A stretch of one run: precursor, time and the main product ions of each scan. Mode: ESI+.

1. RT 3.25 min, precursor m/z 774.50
760.2298:100 758.2371:94 766.6713:63 520.9245:57 606.5762:56 720.6092:50 282.0445:47 751.7169:45 467.3846:40 759.2448:40 768.6859:34 750.6563:34 551.4913:31 754.6406:31 435.3414:30 761.2202:28 281.0552:28 504.1050:28

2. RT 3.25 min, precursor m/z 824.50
819.6518:100 814.5977:100 112.8970:80 667.7794:68 355.0688:66 577.5214:63 219.0317:62 537.4915:61 551.5084:51 524.4674:50 808.5589:50 804.6981:50 549.4829:46 688.5534:46 669.7182:45 664.5095:45 610.4875:43 814.4082:38

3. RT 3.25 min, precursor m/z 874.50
577.5225:100 575.5015:46 871.6660:46 603.5566:38 851.7676:35 813.6346:25 578.5089:21 219.0314:20 856.9025:20 806.7288:20 709.6552:18 662.6542:18 605.5516:17 579.5310:17 817.8657:15 786.7305:15 366.8732:13 551.5118:12

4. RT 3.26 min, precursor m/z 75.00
59.0497:100 60.0438:60 61.0301:24 53.0005:17 65.0370:14 69.0438:13 56.0491:13 61.0399:11 55.0537:10 73.0655:7 67.0559:6 63.0166:5 70.0640:5 53.0387:4 50.0142:4 58.0251:4 64.0106:3 58.0661:3

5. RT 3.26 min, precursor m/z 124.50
58.0639:100 118.0845:90 86.0954:73 84.0430:48 119.0339:39 59.0486:34 70.0643:33 73.0636:27 59.0709:23 65.0373:21 91.0529:21 110.0327:19 69.0697:19 56.0481:16 77.0373:16 83.0498:15 114.0645:15 55.0279:15

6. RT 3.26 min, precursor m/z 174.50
171.1134:100 84.0803:58 169.0353:48 162.1119:35 136.0771:33 91.0539:29 141.0395:22 70.0643:21 172.1140:18 125.1072:18 165.0553:18 123.0441:18 157.0965:17 119.0483:16 56.0489:15 152.0089:12 59.0588:11 77.0376:11

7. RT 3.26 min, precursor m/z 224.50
205.1586:100 149.0235:61 203.0552:54 169.0361:48 142.0857:38 220.1849:37 171.1127:36 219.1766:34 91.0522:32 70.0649:32 113.0340:31 145.1010:31 77.0374:29 129.0707:24 93.0690:24 57.0697:23 191.0043:22 69.0695:22

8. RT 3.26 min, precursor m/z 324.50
203.0507:100 159.0272:75 176.0640:50 164.9213:49 135.0021:47 197.9269:43 234.9806:36 169.0357:34 142.9393:32 174.9950:29 301.1413:25 111.1155:25 200.0473:25 114.8904:24 191.0331:24 96.9195:22 226.0405:22 308.1093:20

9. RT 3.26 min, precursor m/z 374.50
355.0714:100 266.9984:77 371.1031:52 356.0715:44 357.0688:29 149.0230:23 267.9976:22 268.9927:21 372.1045:18 73.0463:18 203.0512:17 281.0500:14 250.9651:14 199.9227:8 358.0664:6 285.0088:6 180.8916:5 367.3323:5

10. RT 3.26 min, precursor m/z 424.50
295.1024:100 221.0824:91 341.0184:69 207.0330:45 225.0435:43 296.1010:42 297.1031:40 147.0656:37 226.0413:36 234.9846:32 385.1535:29 413.2641:29 421.4239:28 196.8642:28 112.8961:27 300.8688:27 180.8942:26 369.1132:25

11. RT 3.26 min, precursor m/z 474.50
445.1245:100 429.0930:78 341.0203:61 446.1252:52 430.0917:43 342.0210:28 369.1231:27 447.1195:27 431.0909:25 221.0855:18 343.0186:14 295.0975:13 454.3876:11 448.1138:11 147.0658:11 451.4889:10 370.1281:9 207.0289:9

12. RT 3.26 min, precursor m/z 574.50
551.4979:100 369.8779:81 508.7971:80 371.1014:77 299.1781:73 562.5574:67 112.8958:58 226.0391:57 284.2945:55 313.2715:54 563.5164:45 563.5862:45 552.9687:44 196.8707:43 164.9169:42 221.0845:42 565.5110:39 412.8566:38

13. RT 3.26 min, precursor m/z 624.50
610.1867:100 355.0688:65 611.1884:64 612.1786:41 356.0740:34 221.0856:22 281.0532:21 357.0684:19 267.0023:16 400.9933:16 298.7981:9 383.3266:9 614.1842:8 112.8944:7 370.8956:7 282.0533:7 270.9684:7 597.4688:7

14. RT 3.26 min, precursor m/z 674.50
429.0859:100 431.0977:44 221.0865:43 660.6817:37 341.0193:34 432.0908:32 478.9449:32 478.7749:30 281.0581:28 430.0797:23 618.6973:22 355.0738:22 578.8622:22 254.8260:22 672.5158:21 207.0343:20 343.0299:19 112.8954:18

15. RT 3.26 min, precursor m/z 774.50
759.2242:100 756.7437:58 758.2164:52 760.2193:32 751.6683:31 219.0204:27 696.7450:27 768.6884:25 754.5887:22 281.0429:20 762.2283:19 203.0493:19 642.6656:17 579.5380:16 551.4857:16 758.5663:16 752.6348:16 678.4887:15

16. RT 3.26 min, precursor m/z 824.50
801.6427:100 696.5064:93 814.6339:86 549.4948:77 355.0688:72 112.8923:70 772.7119:70 818.6890:58 808.6713:57 805.6221:57 774.3851:56 641.7870:51 601.9062:50 579.5487:49 577.5107:49 565.5256:48 821.6503:43 812.4387:43

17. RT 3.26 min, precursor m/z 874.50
860.5842:100 577.5177:93 579.5290:74 832.5588:56 842.5111:56 864.5923:47 850.8116:47 112.8948:40 870.6156:38 866.4703:38 864.8083:38 854.7129:38 838.6542:37 834.5613:37 682.5095:34 624.5316:32 114.8915:31 868.5020:28

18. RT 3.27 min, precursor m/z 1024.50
958.6661:100 1006.4085:46 992.3101:45 1018.7440:34 1006.2473:23 832.5634:21 804.7806:20 112.8975:19 1018.6809:11 1010.4042:11 976.4788:11 96.9202:11 850.5604:10 755.6559:10 114.8908:6 98.9185:4

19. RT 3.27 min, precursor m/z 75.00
59.0501:100 60.0431:65 69.0432:22 61.0378:17 61.0266:15 53.0012:14 65.0370:8 55.0546:8 67.0508:6 58.0621:5 73.0621:4 70.0641:4 53.0352:4 51.0210:4 57.0320:3 68.0510:2 72.0769:2

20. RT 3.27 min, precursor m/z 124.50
118.0858:100 58.0654:68 86.0959:57 119.0375:30 84.0445:30 59.0726:29 69.0692:24 70.0655:19 55.0544:15 91.0546:14 59.0489:14 121.0313:13 56.0500:12 73.0649:10 110.0363:9 72.0803:9 55.0290:9 61.0319:9

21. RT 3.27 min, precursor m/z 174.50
171.1140:100 169.0374:41 84.0811:40 162.1136:31 136.0768:29 141.0407:20 125.1078:19 91.0541:16 157.0982:14 70.0652:14 123.0433:13 119.0494:12 165.0573:12 118.0855:11 149.0236:10 152.0111:10 172.1187:9 56.0492:8

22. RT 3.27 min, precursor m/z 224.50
205.1601:100 203.0544:61 149.0243:50 219.1759:42 171.1143:35 169.0356:32 220.1866:31 113.0351:28 142.0870:23 159.0663:22 191.0232:22 165.0565:22 206.1651:20 214.0900:20 129.0699:19 111.1157:18 145.1003:17 70.0648:16

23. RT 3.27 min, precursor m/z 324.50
203.0500:100 164.9191:65 197.9270:52 135.0000:39 159.0259:38 270.9579:34 112.8952:31 96.9195:31 176.0643:30 274.1063:30 174.0114:27 199.1671:25 289.0352:24 301.1414:24 80.9459:23 132.1029:22 160.0287:21 169.0370:21

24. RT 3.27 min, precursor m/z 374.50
355.0686:100 266.9980:70 371.1003:62 356.0709:47 357.0640:27 372.1028:27 73.0460:22 149.0225:20 268.0008:19 203.0510:19 268.9901:15 281.0498:12 265.0205:8 250.9617:8 358.0687:7 282.0464:6 242.0219:6 270.9902:5

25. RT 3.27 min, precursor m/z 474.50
341.0190:100 445.1231:67 429.0942:51 342.0180:43 446.1237:30 343.0148:28 147.0657:23 447.1183:23 221.0856:22 207.0337:19 295.1002:17 462.1487:17 430.0946:17 369.1266:15 431.0881:14 324.9864:14 281.0568:11 459.1783:11

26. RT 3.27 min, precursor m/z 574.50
551.5044:100 430.9033:88 376.9222:68 553.4867:63 306.8573:62 221.0882:58 571.5154:51 207.0334:51 568.4548:51 404.9480:46 552.5054:46 208.0311:46 112.8945:43 222.0826:42 219.0202:42 565.5187:42 338.7764:39 180.8944:38

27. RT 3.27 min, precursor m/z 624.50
355.0705:100 610.1848:72 611.1788:54 221.0849:36 612.1762:35 281.0496:33 356.0707:28 267.0024:21 357.0723:18 613.1762:15 576.8795:12 207.0315:12 313.2724:11 223.0802:10 402.9825:10 566.5334:9 222.0847:9 73.0471:8

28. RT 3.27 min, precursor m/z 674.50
341.0172:100 429.0932:66 430.1032:40 624.8561:39 431.0792:37 355.0656:36 381.2969:35 221.0915:30 670.5223:29 669.5280:23 641.6008:23 638.9708:23 544.7898:21 281.0486:21 356.0789:19 203.0566:19 432.7110:19 266.9938:18

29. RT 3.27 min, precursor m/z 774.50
758.2288:100 760.2230:63 759.2244:57 768.6970:45 761.2469:41 219.0262:40 761.6420:34 503.1062:30 762.2322:29 479.3860:29 768.5757:27 415.0430:27 680.5095:26 628.6851:25 112.8953:24 771.5972:23 764.6343:23 737.7617:22

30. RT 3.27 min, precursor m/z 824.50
810.6388:100 802.7535:72 698.4930:49 690.6151:46 801.6465:44 551.4957:44 774.5853:43 804.3397:42 812.4022:39 793.6895:38 768.6265:38 563.4888:37 809.6172:33 728.7171:32 822.7678:28 819.6880:28 355.0784:28 812.7726:22

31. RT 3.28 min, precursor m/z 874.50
579.5426:100 782.7308:80 866.7831:75 577.5189:69 684.7380:66 863.7867:65 580.5458:61 850.7850:46 849.7820:46 813.7311:45 607.5564:43 603.5217:39 864.7808:37 851.7509:37 818.7584:36 680.5006:33 575.5099:30 561.4625:30

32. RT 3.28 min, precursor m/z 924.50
908.2600:100 922.0184:47 907.2458:39 112.8954:36 904.7503:33 429.0964:27 908.7319:22 890.8411:22 207.0322:21 809.7237:21 114.8925:21 219.0234:16 806.5802:16 686.6535:14 685.7287:14 383.1164:14 918.4752:11 909.5860:11

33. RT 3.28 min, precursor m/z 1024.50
830.3706:100 1010.8845:55 994.4196:55 897.8179:52 1022.5698:42 1022.2446:42 1015.5460:41 1007.1567:41 996.6520:41 986.4330:41 953.5089:40 794.6008:37 114.8904:28 1022.6284:28 976.5801:27 916.3450:26 848.0127:25 798.4150:25

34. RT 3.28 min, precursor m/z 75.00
59.0521:100 60.0445:69 61.0356:20 69.0438:20 53.0015:11 53.0395:9 58.0273:8 56.0498:6 55.0535:5 65.0381:4 73.0662:4 55.0175:4 71.0480:4 57.0326:3 70.0640:2 58.8647:2 58.0668:2 54.0108:2

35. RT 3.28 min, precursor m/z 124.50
58.0657:100 118.0849:54 119.0359:46 86.0946:33 65.0387:30 110.0357:29 70.0647:29 56.0496:25 59.0487:24 77.0394:21 55.0537:21 91.0552:19 59.0729:18 69.0688:17 84.0431:17 55.0289:13 72.0806:10 51.0233:10

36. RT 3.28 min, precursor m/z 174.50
171.1140:100 169.0366:47 136.0763:34 162.1130:32 84.0807:32 125.1066:22 141.0407:21 119.0490:17 123.0443:17 165.0539:14 172.1174:14 91.0553:12 70.0654:12 157.0988:12 152.0097:11 149.0236:10 163.0396:9 118.0857:9

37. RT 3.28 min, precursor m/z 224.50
205.1567:100 203.0509:64 149.0224:56 171.1120:40 142.0855:37 113.0327:34 220.1795:32 219.1712:32 169.0345:31 206.1617:28 70.0635:22 159.0655:20 69.0692:19 57.0681:18 203.1450:17 79.0531:17 119.0823:16 129.0683:16

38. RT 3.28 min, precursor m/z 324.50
203.0531:100 159.0285:53 174.9987:49 301.1441:39 142.9380:35 135.0015:32 180.8957:30 169.0376:29 164.9203:27 313.2616:26 176.0657:26 196.8708:25 112.8972:25 207.0321:25 80.9471:24 315.2296:24 302.1412:22 158.9191:22

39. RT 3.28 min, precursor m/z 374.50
355.0713:100 266.9995:81 356.0722:42 371.1033:35 357.0681:25 203.0526:24 73.0455:20 268.9987:18 149.0238:18 268.0000:17 372.1020:13 281.0527:10 226.0450:7 180.8939:7 201.9249:6 285.0078:6 196.8670:5 164.9203:5

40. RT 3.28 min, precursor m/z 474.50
341.0185:100 445.1219:76 429.0875:69 446.1248:43 221.0824:31 342.0206:30 369.1229:25 343.0179:23 430.0865:23 147.0635:22 281.0552:21 447.1188:20 431.0834:18 295.1047:17 462.1389:16 207.0325:14 324.9852:13 344.0234:11

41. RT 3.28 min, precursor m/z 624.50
610.1784:100 355.0738:60 612.1815:55 611.1854:42 613.1827:22 356.0782:19 221.0854:18 281.0535:16 614.1788:16 357.0664:13 579.1318:9 266.9996:8 617.5947:8 358.0758:8 615.1736:8 313.2735:7 112.8943:7 207.0271:6

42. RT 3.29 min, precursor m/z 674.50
429.0896:100 341.0168:77 221.0827:57 653.5680:55 430.0862:45 355.0687:43 112.8949:37 594.7693:36 343.0151:29 431.0883:28 411.3542:28 219.0257:24 342.0234:22 489.0575:20 357.0765:19 672.6816:19 670.7564:19 656.5752:19

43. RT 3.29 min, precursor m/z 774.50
758.2256:100 759.2166:69 551.4808:65 762.2178:34 760.2541:31 221.0802:30 760.1595:27 593.4474:24 546.7693:23 522.5996:23 503.1109:22 495.4305:22 493.3957:22 491.3525:22 765.1342:21 430.0887:21 761.2272:21 739.7001:20

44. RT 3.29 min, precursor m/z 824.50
801.6865:100 807.6635:73 588.6306:62 355.0682:52 714.4493:52 690.6184:51 811.8388:37 112.8963:36 785.6652:36 718.6012:34 698.4755:34 643.7223:33 600.7148:31 592.5327:31 219.0263:31 563.4854:30 114.8927:28 810.5959:27

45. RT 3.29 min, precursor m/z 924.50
921.9893:100 908.5045:99 904.7540:83 742.6528:79 907.2667:77 909.5008:55 906.2073:55 909.7479:44 904.8669:44 112.8956:43 921.7780:33 903.6715:33 908.2680:33 897.5683:33 861.7832:32 834.8834:32 735.7416:30 607.5772:27

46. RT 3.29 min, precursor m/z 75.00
59.0507:100 60.0447:66 61.0359:36 69.0457:19 53.0015:13 57.0565:8 65.0383:7 55.0547:6 56.0481:6 51.0243:6 70.0643:5 53.0395:5 58.0658:4 73.0666:4 69.0673:3 67.0518:3 57.0340:3 54.0356:3

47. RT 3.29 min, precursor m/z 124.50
118.0873:100 58.0651:71 86.0972:66 119.0359:49 84.0450:43 69.0699:30 59.0725:29 91.0546:27 121.0306:26 110.0361:24 59.0498:20 70.0657:20 73.0652:20 65.0388:19 61.0299:16 72.0809:16 119.0899:16 94.0396:15

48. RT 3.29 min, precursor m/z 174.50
171.1113:100 84.0786:38 169.0348:36 136.0733:34 162.1109:31 91.0530:22 125.1052:20 165.0520:18 119.0467:17 141.0382:16 123.0418:16 70.0630:14 157.0944:14 172.1129:13 149.0226:12 103.0367:11 137.0457:10 95.0464:10

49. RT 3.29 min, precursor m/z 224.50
205.1573:100 149.0208:74 203.0505:69 220.1815:47 169.0340:38 142.0832:37 129.0679:34 171.1102:29 206.1541:29 177.1266:28 219.1744:25 203.1418:22 91.0515:21 214.0878:21 165.0558:20 159.0614:20 133.0999:20 113.0348:19

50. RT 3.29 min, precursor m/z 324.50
203.0543:100 159.0272:57 164.9215:44 135.0045:34 321.9036:31 234.9832:31 242.0187:27 169.0350:26 315.2242:25 286.9304:24 308.1112:24 301.1428:24 207.0207:24 112.8964:23 193.0407:22 196.8685:22 204.0553:21 150.9751:20

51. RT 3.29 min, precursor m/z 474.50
341.0138:100 445.1157:66 429.0854:40 430.0884:39 446.1158:33 147.0636:29 342.0155:27 431.0897:21 221.0848:20 207.0286:20 281.0542:18 447.1172:16 343.0114:16 73.0448:15 371.1233:11 451.4059:11 295.0991:10 324.9784:10

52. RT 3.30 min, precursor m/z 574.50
296.1039:100 286.9291:91 543.3300:83 192.0412:81 565.4971:80 424.8647:73 553.2238:63 221.0839:60 340.8221:57 112.8968:57 296.9381:54 552.5107:52 357.0683:51 289.0455:46 569.1848:42 566.4724:42 551.4933:42 354.9078:42

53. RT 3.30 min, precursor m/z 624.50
610.1883:100 355.0725:63 611.1859:58 612.1907:45 356.0710:23 221.0856:20 281.0490:18 266.9987:12 401.9851:11 613.1876:10 222.0837:9 357.0658:9 593.5157:9 268.9997:8 392.8937:8 613.5799:8 608.5204:7 147.0641:7

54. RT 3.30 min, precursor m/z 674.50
429.0915:100 430.0910:73 341.0225:53 524.5703:49 355.0743:48 221.0866:47 357.0797:34 219.0202:27 451.3736:25 667.7089:25 666.5490:25 656.5023:25 654.4963:25 652.5569:24 624.6579:24 567.8984:23 344.0208:22 223.0814:22

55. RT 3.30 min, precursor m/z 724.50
219.0239:100 712.6279:72 467.3537:58 411.3423:48 439.3840:42 114.8923:40 203.0543:38 709.4609:36 708.6036:36 702.5715:36 702.8186:36 701.2545:35 532.6398:35 220.0372:35 660.6846:34 630.7151:34 600.5482:33 561.9037:32

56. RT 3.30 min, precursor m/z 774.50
759.2043:100 760.2111:94 758.2180:87 764.6168:76 726.6422:58 761.1932:44 467.3754:30 662.7480:29 112.8938:27 769.6991:25 689.4942:24 682.4813:24 453.3801:19 770.6985:19 770.6357:19 414.8728:18 676.8079:18 371.1208:17

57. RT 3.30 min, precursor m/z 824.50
808.6494:100 805.8337:54 814.3993:52 814.5847:48 112.8984:48 810.7320:41 802.6218:34 772.4048:33 577.5125:32 694.4995:29 821.7102:28 638.5158:27 810.6636:27 355.0714:27 796.4363:27 794.8907:27 774.4000:27 462.6646:26

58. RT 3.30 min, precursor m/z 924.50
906.8495:100 922.0273:87 907.2550:83 908.2458:60 922.6907:60 914.6655:40 605.5389:33 906.4958:26 898.8500:26 891.7089:26 888.8099:26 884.7642:26 830.3718:25 609.5450:22 607.5732:22 904.8128:20 906.5851:20 883.8002:20

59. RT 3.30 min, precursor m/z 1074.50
1026.4518:100 1036.4844:50 219.0317:47 1059.9303:41 1049.6382:40 1046.0725:40 112.8969:38 939.6177:38 938.1638:38 1053.5629:30 1036.6072:30 936.6979:29 904.5027:28 1056.9255:20 1052.6234:20 1024.4169:20 986.5964:20 967.4741:19

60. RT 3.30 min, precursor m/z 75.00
59.0541:100 60.0442:57 61.0340:29 69.0444:22 53.0033:12 65.0387:9 55.0543:7 53.0393:5 58.0657:5 56.0487:4 58.8763:4 72.0801:3 70.0697:3 68.0525:3 73.0660:3 71.0541:2 51.0228:2 62.0346:2

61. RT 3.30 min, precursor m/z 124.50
118.0852:100 58.0644:81 86.0956:57 119.0337:38 84.0434:33 59.0483:32 69.0690:27 91.0540:27 70.0641:24 65.0379:23 59.0714:23 110.0330:21 77.0368:20 55.0283:18 73.0633:17 121.0287:14 55.0531:14 81.0700:13

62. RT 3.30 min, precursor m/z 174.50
171.1120:100 169.0354:45 84.0805:35 136.0747:34 162.1105:30 141.0405:23 165.0544:21 157.0952:20 91.0537:18 125.1062:18 123.0427:18 119.0473:17 149.0219:15 152.0089:14 172.1145:13 70.0642:13 147.0417:9 137.0443:9

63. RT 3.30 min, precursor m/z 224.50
205.1574:100 203.0510:75 220.1802:60 149.0225:37 219.1729:31 169.0339:28 142.0850:27 129.0672:26 171.1121:22 204.0597:16 159.0636:16 191.0124:16 206.1620:16 165.0560:14 113.0338:14 70.0635:13 177.1248:13 217.1942:13

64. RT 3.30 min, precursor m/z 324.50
159.0271:100 203.0509:77 164.9219:67 197.9273:60 301.1456:54 226.0450:44 176.0665:39 289.0414:37 180.8972:36 135.0017:35 208.0209:32 283.0389:31 80.9462:30 308.1085:28 307.2473:27 96.9195:26 242.9234:26 234.9834:26

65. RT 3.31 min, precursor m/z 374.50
355.0732:100 267.0002:59 371.1032:56 356.0716:47 149.0235:24 357.0712:24 203.0562:19 268.0027:19 73.0470:18 268.9934:17 372.1034:14 281.0516:11 250.9669:11 358.0724:9 285.0110:8 199.9250:6 341.0942:6 180.8949:6

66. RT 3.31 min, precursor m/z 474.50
341.0200:100 445.1227:78 429.0936:54 147.0656:34 342.0200:29 221.0863:29 207.0337:27 447.1205:26 281.0515:26 448.1310:23 343.0209:22 446.1208:21 324.9932:21 430.0918:20 295.1073:20 462.1474:19 226.0493:15 369.1268:14

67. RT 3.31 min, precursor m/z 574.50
565.5466:100 446.9739:56 221.0832:45 382.7705:41 370.7210:40 518.8737:40 313.2773:37 551.5211:37 306.8523:37 256.8153:34 112.8946:34 560.9133:33 295.1086:33 234.9880:32 523.4665:32 518.7001:32 493.3764:31 467.3605:30

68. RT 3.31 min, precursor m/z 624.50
610.1880:100 355.0690:62 611.1913:58 612.1915:52 356.0696:41 281.0511:28 614.1655:19 357.0665:18 221.0828:15 615.1924:14 400.9816:13 613.1909:11 266.9998:9 609.5430:8 605.5508:8 339.2921:8 286.9313:8 371.0915:6

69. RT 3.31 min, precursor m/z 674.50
429.0877:100 430.0932:85 431.0872:56 341.0136:54 652.6187:36 608.8444:35 112.8944:34 221.0818:33 355.0718:31 342.0055:26 383.3185:25 219.0282:24 281.0472:24 401.9844:23 267.0682:23 576.8111:22 562.5668:22 425.8696:19

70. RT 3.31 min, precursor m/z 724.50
219.0244:100 546.7919:87 112.8935:82 439.3781:78 467.3556:61 544.7827:54 532.6453:53 714.7067:50 710.5823:49 707.1006:49 703.2604:49 698.4675:49 672.7762:48 654.7666:47 114.8932:40 457.8293:40 425.3743:38 722.5773:37

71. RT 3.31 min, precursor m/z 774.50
758.2549:100 759.2228:94 523.4717:52 755.6434:37 772.5629:33 760.2092:29 495.3986:25 761.2319:23 429.0967:20 342.0225:19 769.6626:19 746.6690:19 738.4722:19 772.8445:17 762.2651:17 753.7192:17 751.6115:17 728.8126:16

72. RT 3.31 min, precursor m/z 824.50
822.7590:100 466.6525:62 652.8022:61 112.8955:58 704.7106:50 551.4833:48 219.0286:47 552.5463:45 523.4713:44 406.6730:39 814.6734:36 806.6718:36 771.6593:35 114.8915:34 716.4671:34 704.4594:34 286.9371:32 640.5256:32

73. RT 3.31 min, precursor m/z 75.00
59.0513:100 60.0432:74 61.0359:29 69.0428:28 56.0479:12 53.0009:12 55.0536:11 70.0649:9 65.0381:8 58.0335:8 58.0647:7 69.0681:6 57.0549:5 72.0792:5 67.0552:4 51.0225:4 53.0365:4 73.0672:3

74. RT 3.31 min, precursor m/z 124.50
58.0648:100 118.0846:71 119.0343:49 86.0960:37 84.0437:34 59.0709:34 70.0649:25 110.0334:24 55.0526:21 59.0492:19 65.0378:18 55.0281:16 79.0527:16 69.0695:13 94.0377:13 56.0479:12 77.0371:11 91.0531:11

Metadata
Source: Homo sapiens
Mass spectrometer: TripleTOF 5600+
Run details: method: SWATH positive mode; material: serum; clinical group: NASH with hepatocellular carcinoma
Study: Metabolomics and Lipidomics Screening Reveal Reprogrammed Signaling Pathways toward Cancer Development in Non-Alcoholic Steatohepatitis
